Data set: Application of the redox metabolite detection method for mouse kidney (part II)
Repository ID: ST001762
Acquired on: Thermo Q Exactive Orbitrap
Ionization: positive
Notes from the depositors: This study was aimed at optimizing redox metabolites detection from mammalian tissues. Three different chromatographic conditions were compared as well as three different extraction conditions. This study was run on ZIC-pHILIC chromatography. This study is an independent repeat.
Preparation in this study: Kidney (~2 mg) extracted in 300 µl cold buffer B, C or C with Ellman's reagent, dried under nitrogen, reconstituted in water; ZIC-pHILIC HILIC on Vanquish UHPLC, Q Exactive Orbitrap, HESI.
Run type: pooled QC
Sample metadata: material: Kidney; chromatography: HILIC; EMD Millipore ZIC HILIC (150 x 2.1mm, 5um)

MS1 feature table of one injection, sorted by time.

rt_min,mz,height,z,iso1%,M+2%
13.12,198.906,8.3e4,-,-,-
13.12,976.057,7.3e4,-,-,-
13.12,203.053,7.2e4,-,-,-
13.15,846.798,1.0e5,-,-,-
13.23,185.128,1.6e5,-,-,-
13.23,878.651,6.8e4,-,-,-
13.26,151.626,5.4e5,-,-,-
13.26,369.250,4.7e5,1,20,-
13.26,493.350,7.3e4,-,-,-
13.30,179.128,2.0e5,-,-,-
13.30,144.102,1.2e5,-,-,-
13.30,521.382,9.1e4,-,-,-
13.30,316.188,8.5e4,-,-,-
13.30,415.211,6.3e4,-,-,-
13.34,357.250,6.4e5,1,19,-
13.37,189.135,2.8e5,-,-,-
13.37,164.930,2.4e5,-,-,-
13.37,742.881,8.5e4,-,-,-
13.41,242.161,1.0e5,-,-,-
13.41,186.912,8.5e4,-,-,-
13.44,329.218,2.2e5,-,-,-
13.52,261.192,1.8e5,-,-,-
13.55,314.171,7.7e4,-,-,-
13.55,684.203,7.3e4,-,-,-
13.59,319.161,2.5e5,-,-,-
13.59,252.134,1.1e5,-,-,-
13.63,732.627,7.1e4,-,-,-
13.70,347.142,3.6e5,1,16,-
13.70,487.214,1.3e5,-,-,-
13.70,157.170,9.5e4,-,-,-
13.70,369.124,8.3e4,-,-,-
13.74,82.014,7.4e4,-,-,-
13.77,303.203,6.8e4,-,-,-
13.77,250.051,6.5e4,-,-,-
13.88,714.727,4.4e5,-,-,-
13.88,933.347,2.4e5,-,-,-
13.88,714.894,2.2e5,-,-,-
13.88,933.465,1.6e5,-,-,-
13.88,660.057,8.0e4,-,-,-
13.88,659.980,8.0e4,-,-,-
